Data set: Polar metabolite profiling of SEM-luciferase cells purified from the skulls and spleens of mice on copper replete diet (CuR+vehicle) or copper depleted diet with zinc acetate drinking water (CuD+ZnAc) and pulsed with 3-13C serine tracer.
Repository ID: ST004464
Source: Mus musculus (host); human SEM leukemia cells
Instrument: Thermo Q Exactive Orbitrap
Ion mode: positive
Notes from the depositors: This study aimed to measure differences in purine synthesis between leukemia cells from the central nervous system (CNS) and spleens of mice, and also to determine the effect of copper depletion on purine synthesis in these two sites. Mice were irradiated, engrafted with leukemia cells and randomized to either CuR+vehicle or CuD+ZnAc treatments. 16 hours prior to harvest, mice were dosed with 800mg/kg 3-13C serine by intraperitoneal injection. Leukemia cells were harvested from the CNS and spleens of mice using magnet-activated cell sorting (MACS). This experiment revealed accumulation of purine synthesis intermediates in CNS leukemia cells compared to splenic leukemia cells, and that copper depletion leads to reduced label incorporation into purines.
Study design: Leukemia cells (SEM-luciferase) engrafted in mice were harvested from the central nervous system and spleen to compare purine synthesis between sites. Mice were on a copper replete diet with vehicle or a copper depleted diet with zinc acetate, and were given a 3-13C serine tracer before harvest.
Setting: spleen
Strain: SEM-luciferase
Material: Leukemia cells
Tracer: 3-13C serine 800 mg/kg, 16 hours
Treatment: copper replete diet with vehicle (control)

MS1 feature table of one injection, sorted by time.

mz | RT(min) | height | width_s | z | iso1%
283.957 | 9.99 | 1.7e5 | 18 | - | -
419.091 | 9.99 | 8.7e4 | 10 | - | -
203.006 | 10.01 | 6.5e5 | 30 | - | -
269.203 | 10.01 | 1.4e5 | 27 | - | -
370.149 | 10.01 | 1.3e5 | 116 | - | -
473.235 | 10.01 | 1.1e5 | 53 | - | -
127.050 | 10.01 | 1.1e5 | 14 | - | -
213.085 | 10.01 | 1.1e5 | 9 | - | -
216.083 | 10.01 | 1.0e5 | 24 | - | -
796.510 | 10.01 | 1.0e5 | 17 | - | -
357.917 | 10.01 | 9.9e4 | 8 | - | -
442.093 | 10.01 | 9.7e4 | 10 | - | -
172.096 | 10.01 | 8.1e4 | 9 | - | -
276.146 | 10.03 | 2.1e5 | 15 | - | -
368.297 | 10.03 | 1.3e5 | 163 | - | -
196.096 | 10.03 | 1.2e5 | 122 | - | -
262.132 | 10.03 | 1.2e5 | 12 | - | -
283.009 | 10.03 | 1.1e5 | 10 | - | -
650.434 | 10.03 | 1.0e5 | 68 | - | -
294.072 | 10.03 | 9.7e4 | 14 | - | -
227.172 | 10.03 | 9.3e4 | 19 | - | -
328.991 | 10.03 | 9.0e4 | 50 | - | -
155.044 | 10.03 | 8.7e4 | 17 | - | -
330.250 | 10.03 | 8.0e4 | 8 | - | -
436.316 | 10.05 | 1.1e5 | 125 | - | -
299.150 | 10.07 | 9.7e4 | 12 | - | -
386.073 | 10.09 | 2.3e5 | 19 | - | -
156.065 | 10.09 | 1.2e5 | 160 | - | -
353.308 | 10.09 | 1.2e5 | 59 | - | -
256.221 | 10.09 | 1.1e5 | 42 | - | -
100.075 | 10.09 | 8.2e4 | 12 | - | -
113.023 | 10.09 | 7.6e4 | 12 | - | -
343.243 | 10.09 | 7.5e4 | 8 | - | -
142.947 | 10.10 | 3.9e5 | 28 | - | -
156.028 | 10.10 | 1.3e5 | 44 | - | -
442.074 | 10.10 | 1.2e5 | 14 | - | -
328.096 | 10.10 | 1.2e5 | 37 | - | -
382.111 | 10.10 | 1.1e5 | 25 | - | -
135.080 | 10.10 | 1.1e5 | 34 | - | -
242.207 | 10.10 | 1.0e5 | 28 | - | -
118.090 | 10.10 | 1.0e5 | 9 | - | -
461.181 | 10.10 | 9.4e4 | 30 | - | -
258.162 | 10.10 | 9.3e4 | 30 | - | -
154.086 | 10.10 | 8.9e4 | 14 | - | -
333.286 | 10.10 | 8.5e4 | 12 | - | -
658.476 | 10.10 | 8.0e4 | 9 | - | -
588.052 | 10.12 | 3.9e5 | 14 | - | -
442.338 | 10.12 | 1.7e5 | 119 | - | -
322.099 | 10.12 | 1.6e5 | 16 | - | -
245.050 | 10.12 | 1.5e5 | 14 | - | -
432.255 | 10.12 | 1.2e5 | 15 | - | -
203.061 | 10.12 | 1.1e5 | 38 | - | -
454.093 | 10.12 | 9.8e4 | 27 | - | -
178.158 | 10.12 | 8.6e4 | 19 | - | -
167.033 | 10.12 | 8.4e4 | 22 | - | -
152.034 | 10.12 | 7.9e4 | 12 | - | -
155.081 | 10.12 | 7.1e4 | 16 | - | -
112.050 | 10.14 | 8.1e5 | 14 | - | -
370.115 | 10.14 | 3.3e5 | 21 | - | -
227.052 | 10.14 | 2.2e5 | 16 | - | -
277.046 | 10.14 | 2.2e5 | 14 | - | -
711.987 | 10.14 | 1.3e5 | 25 | - | -
868.109 | 10.14 | 1.1e5 | 9 | - | -
126.127 | 10.14 | 9.7e4 | 30 | - | -
214.142 | 10.14 | 9.4e4 | 7 | - | -
469.021 | 10.16 | 4.8e5 | 12 | - | -
631.115 | 10.16 | 2.5e5 | 12 | 1 | 33
97.076 | 10.16 | 1.2e5 | 19 | - | -
370.313 | 10.16 | 1.1e5 | 22 | - | -
185.183 | 10.16 | 9.9e4 | 24 | - | -
284.187 | 10.16 | 8.8e4 | 8 | - | -
146.026 | 10.16 | 8.8e4 | 9 | - | -
240.191 | 10.16 | 8.6e4 | 5 | - | -
191.142 | 10.16 | 7.6e4 | 10 | - | -
346.025 | 10.18 | 6.7e5 | 13 | - | -
243.020 | 10.18 | 1.4e5 | 23 | - | -
259.037 | 10.18 | 1.1e5 | 22 | - | -
136.111 | 10.18 | 1.1e5 | 178 | - | -
299.026 | 10.18 | 1.1e5 | 14 | - | -
363.016 | 10.18 | 1.1e5 | 22 | - | -
191.163 | 10.18 | 1.1e5 | 17 | - | -
118.090 | 10.18 | 1.0e5 | 6 | - | -
193.001 | 10.18 | 7.6e4 | 6 | - | -
347.042 | 10.20 | 6.1e5 | 28 | - | -
504.935 | 10.20 | 4.4e5 | 14 | 1 | 27
393.083 | 10.20 | 3.1e5 | 31 | - | -
545.958 | 10.20 | 2.8e5 | 15 | 1 | 30
343.090 | 10.20 | 1.5e5 | 32 | - | -
521.959 | 10.20 | 1.4e5 | 12 | - | -
752.483 | 10.20 | 1.4e5 | 157 | - | -
208.058 | 10.20 | 1.0e5 | 42 | - | -
282.123 | 10.20 | 1.0e5 | 12 | - | -
165.070 | 10.20 | 8.6e4 | 28 | - | -
216.045 | 10.20 | 8.4e4 | 12 | - | -
499.993 | 10.22 | 1.1e5 | 10 | - | -
170.081 | 10.22 | 9.0e4 | 20 | - | -
210.110 | 10.22 | 8.2e4 | 20 | - | -
330.250 | 10.26 | 1.1e5 | 70 | - | -
118.090 | 10.26 | 8.8e4 | 7 | - | -
219.002 | 10.28 | 1.4e5 | 14 | - | -
324.078 | 10.28 | 1.1e5 | 6 | - | -
124.041 | 10.30 | 1.9e5 | 35 | - | -
162.008 | 10.30 | 1.1e5 | 38 | - | -
273.030 | 10.32 | 1.9e5 | 15 | - | -
205.080 | 10.32 | 1.2e5 | 16 | - | -
287.030 | 10.32 | 1.2e5 | 15 | - | -
85.076 | 10.32 | 8.8e4 | 14 | - | -
294.072 | 10.32 | 8.5e4 | 8 | - | -
283.181 | 10.32 | 8.4e4 | 20 | - | -
127.050 | 10.32 | 7.9e4 | 6 | - | -
313.018 | 10.32 | 7.4e4 | 10 | - | -
303.036 | 10.34 | 2.1e5 | 27 | - | -
378.084 | 10.34 | 1.7e5 | 42 | - | -
305.039 | 10.34 | 1.6e5 | 32 | - | -
301.041 | 10.34 | 1.5e5 | 21 | - | -
365.087 | 10.34 | 1.3e5 | 21 | - | -
709.483 | 10.34 | 1.3e5 | 39 | - | -
143.044 | 10.34 | 1.1e5 | 82 | - | -
219.054 | 10.34 | 9.7e4 | 19 | - | -
433.070 | 10.34 | 9.6e4 | 10 | - | -
244.148 | 10.34 | 8.1e4 | 13 | - | -
241.062 | 10.36 | 1.9e5 | 17 | - | -
459.048 | 10.36 | 1.5e5 | 31 | - | -
299.150 | 10.36 | 9.9e4 | 31 | - | -
267.076 | 10.36 | 8.5e4 | 12 | - | -
166.045 | 10.36 | 8.1e4 | 8 | - | -
224.125 | 10.36 | 7.8e4 | 10 | - | -
252.987 | 10.38 | 8.1e5 | 14 | - | -
181.008 | 10.38 | 4.9e5 | 15 | - | -
165.050 | 10.38 | 4.3e5 | 17 | - | -
200.040 | 10.38 | 2.8e5 | 16 | - | -
393.990 | 10.38 | 1.8e5 | 13 | - | -
298.006 | 10.38 | 1.3e5 | 10 | - | -
313.040 | 10.38 | 1.2e5 | 8 | - | -
268.959 | 10.38 | 1.1e5 | 9 | - | -
355.010 | 10.38 | 1.0e5 | 16 | - | -
246.979 | 10.38 | 8.9e4 | 8 | - | -
375.073 | 10.38 | 8.5e4 | 10 | - | -
295.142 | 10.38 | 7.9e4 | 14 | - | -
283.069 | 10.38 | 7.7e4 | 16 | - | -
231.007 | 10.39 | 6.0e5 | 13 | - | -
333.031 | 10.39 | 2.6e5 | 49 | - | -
350.055 | 10.39 | 1.7e5 | 49 | - | -
186.015 | 10.39 | 1.7e5 | 10 | - | -
403.063 | 10.39 | 1.5e5 | 21 | - | -
482.967 | 10.39 | 1.2e5 | 22 | - | -
118.090 | 10.39 | 1.1e5 | 6 | - | -
184.081 | 10.39 | 1.0e5 | 8 | - | -
403.096 | 10.39 | 9.2e4 | 20 | - | -
210.183 | 10.39 | 9.1e4 | 9 | - | -
356.263 | 10.39 | 8.0e4 | 8 | - | -
335.044 | 10.41 | 1.2e5 | 7 | - | -
381.083 | 10.41 | 1.1e5 | 57 | - | -
419.091 | 10.41 | 9.1e4 | 13 | - | -
88.039 | 10.41 | 8.7e4 | 10 | - | -
245.059 | 10.41 | 8.4e4 | 13 | - | -
658.476 | 10.41 | 7.8e4 | 7 | - | -
758.537 | 10.41 | 7.6e4 | 21 | - | -
610.993 | 10.43 | 1.9e5 | 12 | - | -
365.064 | 10.43 | 1.8e5 | 23 | - | -
296.086 | 10.43 | 1.3e5 | 20 | - | -
226.053 | 10.43 | 1.1e5 | 9 | - | -
182.044 | 10.43 | 8.8e4 | 20 | - | -
708.048 | 10.45 | 2.4e5 | 12 | - | -
148.096 | 10.45 | 1.1e5 | 44 | - | -
345.065 | 10.45 | 8.3e4 | 16 | - | -
160.096 | 10.47 | 9.4e4 | 27 | - | -
363.075 | 10.49 | 3.7e5 | 58 | - | -
200.091 | 10.49 | 7.1e4 | 8 | - | -
567.028 | 10.51 | 4.2e5 | 13 | - | -
759.944 | 10.51 | 3.0e5 | 17 | - | -
191.065 | 10.51 | 2.5e5 | 16 | - | -
294.106 | 10.51 | 1.3e5 | 127 | - | -
152.033 | 10.51 | 1.1e5 | 12 | - | -
340.071 | 10.51 | 1.1e5 | 27 | - | -
193.001 | 10.51 | 9.2e4 | 10 | - | -
519.227 | 10.51 | 8.3e4 | 7 | - | -
291.120 | 10.53 | 8.1e5 | 13 | - | -
97.028 | 10.53 | 2.7e5 | 17 | - | -
226.068 | 10.53 | 1.2e5 | 79 | - | -
789.588 | 10.53 | 1.2e5 | 14 | - | -
96.080 | 10.53 | 1.1e5 | 5 | - | -
164.127 | 10.55 | 2.1e5 | 35 | - | -
671.959 | 10.55 | 2.0e5 | 13 | - | -
97.027 | 10.55 | 1.2e5 | 17 | - | -
571.011 | 10.55 | 9.1e4 | 12 | - | -
152.106 | 10.55 | 7.7e4 | 12 | - | -
234.144 | 10.57 | 9.2e4 | 8 | - | -
386.028 | 10.59 | 1.9e5 | 15 | - | -
142.947 | 10.59 | 1.0e5 | 5 | - | -
158.117 | 10.59 | 8.5e4 | 30 | - | -
382.059 | 10.61 | 5.8e5 | 23 | - | -
262.043 | 10.61 | 5.7e5 | 34 | - | -
670.956 | 10.61 | 5.1e5 | 16 | - | -
152.056 | 10.61 | 3.6e5 | 16 | - | -
648.988 | 10.61 | 3.0e5 | 13 | - | -
725.892 | 10.61 | 1.8e5 | 20 | - | -
524.996 | 10.61 | 1.3e5 | 13 | - | -
760.946 | 10.61 | 1.3e5 | 10 | - | -
468.978 | 10.61 | 1.2e5 | 16 | - | -
325.029 | 10.61 | 1.1e5 | 16 | - | -
140.070 | 10.61 | 1.1e5 | 14 | - | -
127.050 | 10.61 | 1.1e5 | 20 | - | -
461.181 | 10.61 | 9.6e4 | 36 | - | -
224.125 | 10.61 | 9.1e4 | 27 | - | -
746.065 | 10.63 | 3.3e5 | 15 | 1 | 28
705.973 | 10.63 | 2.5e5 | 8 | - | -
933.947 | 10.63 | 1.9e5 | 12 | - | -
381.063 | 10.63 | 1.6e5 | 22 | - | -
545.925 | 10.63 | 1.3e5 | 12 | - | -
191.163 | 10.63 | 1.2e5 | 18 | - | -
468.360 | 10.63 | 1.1e5 | 101 | - | -
721.966 | 10.63 | 1.1e5 | 8 | - | -
94.045 | 10.63 | 1.0e5 | 5 | - | -
420.296 | 10.63 | 9.8e4 | 17 | - | -
185.183 | 10.63 | 9.5e4 | 12 | - | -
208.058 | 10.63 | 9.0e4 | 12 | - | -
925.917 | 10.63 | 8.8e4 | 8 | - | -
216.083 | 10.63 | 8.4e4 | 15 | - | -
567.894 | 10.64 | 1.7e5 | 15 | - | -
734.536 | 10.64 | 1.3e5 | 38 | - | -
366.052 | 10.64 | 1.1e5 | 8 | - | -
134.117 | 10.64 | 1.1e5 | 34 | - | -
295.142 | 10.64 | 8.2e4 | 14 | - | -
426.966 | 10.66 | 5.9e5 | 20 | - | -
467.976 | 10.66 | 4.2e5 | 20 | - | -
649.897 | 10.66 | 2.4e5 | 20 | - | -
176.037 | 10.66 | 1.5e5 | 15 | - | -
432.362 | 10.66 | 1.3e5 | 119 | - | -
709.483 | 10.66 | 1.2e5 | 81 | - | -
210.110 | 10.66 | 1.2e5 | 58 | - | -
426.025 | 10.66 | 1.1e5 | 21 | - | -
345.065 | 10.66 | 1.0e5 | 10 | - | -
210.183 | 10.66 | 1.0e5 | 9 | - | -
130.086 | 10.66 | 7.8e4 | 9 | - | -
491.003 | 10.68 | 3.6e5 | 25 | - | -
392.028 | 10.68 | 1.5e5 | 17 | - | -
370.033 | 10.68 | 1.5e5 | 29 | - | -
573.902 | 10.68 | 1.2e5 | 8 | - | -
424.341 | 10.68 | 1.1e5 | 22 | - | -
106.086 | 10.68 | 1.1e5 | 88 | - | -
449.979 | 10.68 | 1.1e5 | 21 | - | -
485.986 | 10.68 | 1.1e5 | 13 | - | -
538.049 | 10.68 | 1.0e5 | 10 | - | -
210.074 | 10.68 | 8.6e4 | 12 | - | -
449.993 | 10.70 | 2.9e5 | 19 | - | -
159.039 | 10.70 | 2.1e5 | 9 | - | -
124.040 | 10.70 | 1.9e5 | 22 | - | -
533.942 | 10.70 | 1.9e5 | 17 | - | -
234.144 | 10.70 | 1.0e5 | 6 | - | -
789.587 | 10.70 | 9.4e4 | 8 | - | -
445.309 | 10.70 | 7.6e4 | 12 | - | -
205.116 | 10.72 | 2.6e5 | 13 | - | -
118.090 | 10.72 | 1.1e5 | 7 | - | -
512.383 | 10.72 | 9.8e4 | 61 | - | -
416.325 | 10.72 | 8.4e4 | 9 | - | -
247.088 | 10.74 | 2.1e5 | 27 | - | -
119.085 | 10.74 | 1.9e5 | 48 | - | -
194.084 | 10.74 | 1.3e5 | 49 | - | -
386.143 | 10.74 | 1.1e5 | 78 | - | -
382.323 | 10.74 | 9.4e4 | 34 | - | -
160.096 | 10.74 | 8.7e4 | 80 | - | -
199.032 | 10.76 | 6.0e5 | 13 | - | -
260.189 | 10.76 | 1.6e5 | 22 | - | -
509.010 | 10.76 | 1.2e5 | 20 | - | -
492.005 | 10.76 | 1.2e5 | 22 | - | -
282.123 | 10.76 | 1.1e5 | 22 | - | -
127.038 | 10.78 | 1.4e5 | 9 | - | -
156.028 | 10.78 | 8.8e4 | 26 | - | -
104.103 | 10.80 | 3.2e5 | 29 | - | -
89.115 | 10.80 | 2.0e5 | 130 | - | -
261.029 | 10.80 | 1.7e5 | 15 | - | -
104.111 | 10.80 | 1.4e5 | 31 | - | -
231.007 | 10.80 | 1.1e5 | 33 | - | -
183.039 | 10.80 | 9.9e4 | 22 | - | -
258.162 | 10.80 | 8.0e4 | 10 | - | -
343.243 | 10.80 | 7.8e4 | 12 | - | -
375.095 | 10.82 | 4.0e5 | 13 | - | -
205.153 | 10.82 | 1.6e5 | 23 | - | -
484.100 | 10.82 | 1.5e5 | 59 | - | -
142.947 | 10.82 | 1.4e5 | 35 | - | -
205.080 | 10.82 | 1.3e5 | 12 | - | -
249.065 | 10.82 | 1.2e5 | 12 | - | -
537.004 | 10.82 | 1.1e5 | 26 | - | -
381.023 | 10.82 | 9.5e4 | 8 | - | -
658.475 | 10.82 | 8.9e4 | 5 | - | -
130.086 | 10.82 | 7.7e4 | 12 | - | -
444.283 | 10.84 | 2.0e5 | 292 | - | -
386.073 | 10.84 | 2.0e5 | 20 | - | -
225.013 | 10.84 | 1.0e5 | 10 | - | -
378.084 | 10.84 | 1.0e5 | 19 | - | -
362.102 | 10.84 | 8.9e4 | 6 | - | -
172.188 | 10.84 | 8.3e4 | 15 | - | -
365.050 | 10.86 | 6.0e5 | 31 | - | -
415.251 | 10.86 | 7.5e4 | 7 | - | -
360.097 | 10.88 | 5.7e5 | 15 | - | -
307.054 | 10.88 | 4.0e5 | 15 | - | -
744.049 | 10.88 | 3.1e5 | 13 | - | -
104.110 | 10.88 | 3.1e5 | 29 | - | -
283.009 | 10.88 | 1.2e5 | 10 | - | -
403.063 | 10.88 | 1.2e5 | 33 | - | -
399.122 | 10.88 | 1.1e5 | 38 | - | -
162.008 | 10.88 | 1.1e5 | 59 | - | -
243.044 | 10.88 | 1.1e5 | 10 | - | -
118.090 | 10.88 | 9.8e4 | 9 | - | -
295.142 | 10.88 | 9.5e4 | 52 | - | -
324.078 | 10.88 | 8.7e4 | 15 | - | -
162.112 | 10.88 | 8.5e4 | 31 | - | -
350.289 | 10.88 | 8.1e4 | 9 | - | -
89.107 | 10.90 | 1.2e5 | 46 | - | -
388.126 | 10.90 | 1.1e5 | 12 | - | -
380.318 | 10.90 | 1.0e5 | 185 | - | -
219.054 | 10.90 | 9.2e4 | 12 | - | -
104.112 | 10.90 | 8.2e4 | 15 | - | -
85.076 | 10.90 | 8.0e4 | 26 | - | -
210.074 | 10.90 | 7.9e4 | 12 | - | -
240.239 | 10.90 | 7.5e4 | 20 | - | -
309.029 | 10.92 | 2.8e5 | 77 | - | -
114.066 | 10.92 | 8.1e4 | 23 | - | -
302.232 | 10.93 | 3.2e5 | 330 | - | -
356.263 | 10.93 | 7.7e4 | 7 | - | -
243.138 | 10.95 | 2.1e5 | 19 | - | -
427.074 | 10.95 | 1.5e5 | 31 | - | -
189.195 | 10.95 | 1.2e5 | 131 | - | -
287.243 | 10.95 | 9.8e4 | 58 | - | -
166.097 | 10.95 | 8.0e4 | 14 | - | -
305.086 | 10.97 | 3.9e5 | 13 | - | -
181.008 | 10.97 | 2.9e5 | 28 | - | -
152.034 | 10.97 | 1.1e5 | 27 | - | -
198.075 | 10.97 | 1.0e5 | 63 | - | -
242.207 | 10.97 | 9.4e4 | 9 | - | -
118.090 | 10.97 | 9.3e4 | 9 | - | -
170.080 | 10.97 | 8.8e4 | 23 | - | -
392.043 | 10.97 | 8.2e4 | 9 | - | -
124.112 | 10.97 | 7.5e4 | 15 | - | -
324.276 | 10.97 | 7.5e4 | 9 | - | -
350.140 | 10.99 | 1.5e5 | 20 | - | -
208.980 | 10.99 | 1.0e5 | 12 | - | -
259.106 | 10.99 | 9.5e4 | 16 | - | -
415.367 | 10.99 | 8.3e4 | 8 | - | -
155.081 | 10.99 | 7.7e4 | 14 | - | -
227.172 | 10.99 | 7.5e4 | 12 | - | -
327.066 | 11.01 | 2.9e5 | 13 | - | -
186.999 | 11.01 | 2.8e5 | 16 | - | -
484.247 | 11.01 | 2.0e5 | 17 | - | -
472.310 | 11.01 | 1.2e5 | 190 | - | -
489.332 | 11.01 | 1.1e5 | 23 | - | -
263.080 | 11.01 | 1.0e5 | 10 | - | -
140.994 | 11.01 | 9.9e4 | 12 | - | -
209.042 | 11.01 | 9.7e4 | 51 | - | -
442.074 | 11.01 | 8.8e4 | 6 | - | -
315.068 | 11.01 | 8.7e4 | 9 | - | -
210.183 | 11.01 | 8.3e4 | 40 | - | -
172.188 | 11.01 | 7.6e4 | 14 | - | -
242.636 | 11.03 | 8.1e5 | 17 | - | -
597.966 | 11.03 | 1.8e5 | 20 | - | -
290.136 | 11.03 | 1.6e5 | 13 | - | -
706.479 | 11.03 | 1.2e5 | 38 | - | -
262.132 | 11.03 | 1.2e5 | 12 | - | -
234.072 | 11.03 | 1.0e5 | 35 | - | -
282.123 | 11.03 | 9.1e4 | 45 | - | -
363.037 | 11.03 | 8.3e4 | 13 | - | -
224.089 | 11.03 | 7.2e4 | 7 | - | -
618.040 | 11.05 | 4.8e5 | 24 | - | -
466.992 | 11.05 | 3.7e5 | 16 | - | -
284.043 | 11.05 | 2.1e5 | 19 | - | -
658.476 | 11.05 | 1.2e5 | 8 | - | -
328.991 | 11.05 | 1.1e5 | 57 | - | -
370.313 | 11.05 | 1.1e5 | 113 | - | -
188.127 | 11.05 | 1.0e5 | 162 | - | -
221.014 | 11.05 | 9.8e4 | 30 | - | -
240.191 | 11.05 | 9.8e4 | 36 | - | -
193.001 | 11.05 | 8.6e4 | 36 | - | -
810.568 | 11.05 | 8.3e4 | 10 | - | -
216.045 | 11.05 | 8.2e4 | 12 | - | -
206.053 | 11.07 | 8.7e4 | 33 | - | -
118.081 | 11.07 | 7.7e4 | 9 | - | -
823.731 | 11.09 | 1.4e5 | 23 | - | -
186.112 | 11.09 | 7.5e4 | 12 | - | -
706.193 | 11.11 | 3.4e5 | 34 | - | -
425.985 | 11.11 | 2.0e5 | 17 | - | -
542.082 | 11.11 | 1.0e5 | 24 | - | -
366.281 | 11.11 | 1.0e5 | 110 | - | -
467.994 | 11.11 | 7.9e4 | 9 | - | -
617.789 | 11.13 | 3.4e5 | 30 | - | -
706.049 | 11.13 | 3.3e5 | 28 | - | -
560.093 | 11.13 | 1.5e5 | 20 | - | -
319.050 | 11.13 | 1.3e5 | 34 | - | -
382.011 | 11.13 | 1.1e5 | 10 | - | -
399.373 | 11.13 | 9.7e4 | 30 | - | -
228.118 | 11.13 | 9.0e4 | 12 | - | -
243.959 | 11.13 | 7.8e4 | 9 | - | -
430.267 | 11.13 | 7.5e4 | 7 | - | -
617.914 | 11.15 | 4.2e5 | 24 | - | -
618.165 | 11.15 | 3.7e5 | 34 | - | -
249.066 | 11.15 | 9.2e4 | 9 | - | -
433.014 | 11.15 | 9.0e4 | 12 | - | -
172.096 | 11.15 | 8.7e4 | 115 | - | -
365.087 | 11.15 | 8.3e4 | 13 | - | -
368.078 | 11.15 | 7.2e4 | 12 | - | -
